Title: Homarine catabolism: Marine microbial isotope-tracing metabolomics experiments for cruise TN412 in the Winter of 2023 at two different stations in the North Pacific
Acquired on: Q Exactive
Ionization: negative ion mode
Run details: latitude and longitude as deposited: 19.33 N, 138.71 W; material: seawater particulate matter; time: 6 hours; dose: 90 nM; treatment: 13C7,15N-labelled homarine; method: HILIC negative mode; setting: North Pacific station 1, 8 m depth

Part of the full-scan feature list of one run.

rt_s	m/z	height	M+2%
1454	127.050	2.7e5	-
1456	105.045	6.1e5	-
1456	61.001	5.8e5	-
1456	123.019	4.6e5	-
1456	121.028	3.0e5	-
1457	107.035	1.1e6	-
1457	80.964	7.5e5	-
1459	109.040	4.0e6	-
1459	96.987	2.8e6	-
1460	132.056	7.3e5	-
1460	83.024	6.1e6	-
1461	148.051	1.2e6	-
1461	141.030	3.3e5	-
1461	205.073	2.7e5	-
1461	135.030	2.7e5	-
1461	189.078	2.6e5	-
1463	61.996	7.3e5	-
1466	112.039	2.6e5	-
1468	162.959	6.7e7	1
1468	202.952	2.9e6	-
1469	83.024	7.5e6	-
1469	68.013	5.8e6	-
1469	106.040	4.4e6	-
1469	65.997	1.5e6	-
1469	121.040	1.0e6	-
1469	116.024	4.7e5	-
1469	736.799	4.5e5	-
1469	61.001	4.1e5	-
1469	91.021	3.3e5	-
1469	138.066	3.0e5	-
1469	84.019	2.8e5	-
1470	356.904	1.1e6	-
1470	462.869	6.4e5	-
1470	769.771	5.9e5	-
1470	94.004	4.4e5	-
1470	135.019	3.6e5	-
1470	349.883	3.4e5	-
1470	173.046	3.1e5	-
1470	100.003	2.7e5	-
1470	177.077	2.6e5	-
1470	792.243	6.3e5	-
1470	710.117	4.1e5	-
1470	154.061	3.3e5	-
1471	633.795	9.1e5	-
1471	614.801	8.3e5	-
1471	800.771	6.0e5	-
1471	454.352	5.5e5	-
1471	602.308	5.3e5	-
1471	381.880	4.7e5	-
1471	485.854	4.2e5	-
1471	167.960	3.7e5	-
1471	168.972	3.3e5	-
1471	73.028	3.1e5	-
1472	348.388	3.5e6	-
1472	864.717	4.9e5	-
1472	177.946	4.6e5	-
1473	707.771	1.6e6	-
1473	441.864	1.4e6	-
1473	580.312	1.3e6	-
1473	442.865	8.2e5	-
1473	730.786	5.5e5	-
1473	622.316	3.8e5	-
1473	648.453	3.1e5	-
1474	579.810	9.0e6	-
1474	83.024	5.6e6	-
1474	648.119	1.0e6	-
1474	547.829	7.0e5	-
1474	480.853	5.5e5	-
1474	508.837	5.3e5	-
1474	711.434	5.2e5	-
1474	697.108	4.9e5	-
1474	641.825	3.9e5	-
1474	825.395	3.8e5	-
1474	128.980	3.3e5	-
1475	334.896	5.4e7	-
1475	294.904	5.1e7	2
1475	347.886	3.9e7	-
1475	367.882	3.9e7	-
1475	559.815	1.2e7	-
1475	140.977	5.7e6	-
1475	401.871	4.6e6	-
1475	401.370	4.2e6	-
1475	654.789	3.9e6	-
1475	754.083	2.1e6	-
1475	560.316	1.8e6	-
1475	621.815	1.6e6	-
1475	686.277	1.2e6	-
1475	739.259	1.1e6	-
1475	420.864	8.3e5	-
1475	833.744	7.6e5	-
1475	738.113	5.7e5	-
1475	746.755	4.5e5	-
1475	81.990	3.8e5	-
1476	228.932	6.8e7	-
1476	100.984	2.6e7	-
1476	144.975	1.7e7	-
1476	206.950	6.2e6	-
1476	633.294	1.4e6	-
1476	643.797	1.2e6	-
1476	246.942	9.6e5	-
1476	754.751	6.0e5	-
1476	758.752	5.8e5	-
1476	803.070	5.3e5	-
1476	736.798	5.0e5	-
1476	768.084	2.9e5	-
1477	495.842	1.1e6	-
1478	873.378	7.2e5	-
1478	71.982	5.9e5	-
1478	684.109	5.5e5	-
1478	845.224	5.1e5	-
1479	506.832	1.8e7	-
1479	718.762	1.3e7	-
1479	665.780	1.1e7	-
1479	632.792	8.5e6	-
1479	685.775	7.3e6	-
1479	738.758	6.0e6	-
1479	314.900	5.0e6	-
1479	791.740	3.3e6	-
1479	613.800	2.5e6	-
1479	844.722	2.3e6	-
1479	335.900	2.2e6	-
1479	348.888	1.8e6	-
1479	229.935	1.7e6	-
1479	666.281	1.6e6	-
1479	749.762	1.1e6	-
1479	838.057	9.5e5	-
1479	271.938	9.3e5	-
1479	813.735	9.2e5	-
1479	860.047	8.8e5	-
1479	100.000	8.7e5	-
1479	780.760	8.2e5	-
1479	719.096	8.0e5	-
1479	655.290	7.5e5	-
1479	84.990	7.3e5	-
1479	732.761	6.9e5	-
1479	161.975	6.6e5	-
1479	315.402	5.9e5	-
1479	661.451	5.8e5	-
1479	789.739	5.0e5	-
1479	145.978	4.8e5	-
1479	838.392	4.6e5	-
1479	682.125	4.3e5	-
1479	878.209	3.9e5	-
1479	860.380	3.1e5	-
1479	484.851	4.3e6	-
1479	272.922	3.5e6	-
1479	696.776	2.3e6	-
1479	802.740	2.2e6	-
1479	789.405	1.5e6	-
1479	336.901	1.1e6	-
1479	772.245	1.0e6	-
1479	822.753	6.9e5	-
1479	402.372	5.2e5	-
1479	788.089	5.1e5	-
1479	760.094	5.0e5	-
1479	190.943	4.7e5	-
1479	101.988	3.6e5	-
1479	226.915	2.8e5	-
1480	312.914	6.9e6	-
1480	526.827	4.0e6	-
1480	402.871	1.4e6	-
1480	754.418	6.6e5	-
1480	727.780	6.0e5	-
1480	349.883	3.9e5	-
1480	817.398	3.7e5	-
1480	111.974	2.8e5	-
1481	400.868	8.8e7	-
1481	612.797	2.8e7	-
1481	824.726	1.5e7	5
1481	546.825	9.7e6	-
1481	453.850	5.1e6	-
1481	68.013	3.9e6	-
1481	771.744	3.9e6	-
1481	601.806	2.3e6	-
1481	378.886	1.8e6	-
1481	767.415	1.6e6	-
1481	719.263	1.3e6	-
1481	256.927	1.2e6	-
1481	560.817	1.1e6	-
1481	580.813	9.7e5	-
1481	362.891	9.2e5	-
1481	732.428	8.5e5	-
1481	402.884	7.6e5	-
1481	311.930	7.3e5	-
1481	825.227	7.0e5	-
1481	705.798	6.2e5	-
1481	652.817	5.4e5	-
1481	719.430	5.2e5	-
1481	277.925	5.0e5	-
1481	303.909	4.9e5	-
1481	377.902	4.8e5	-
1481	283.912	4.7e5	-
1481	702.791	4.6e5	-
1481	664.308	2.9e5	-
1482	440.861	2.4e7	-
1482	268.925	2.0e7	3
1482	368.384	3.6e6	-
1482	683.440	2.9e6	-
1482	613.299	2.0e6	-
1482	732.093	2.0e6	-
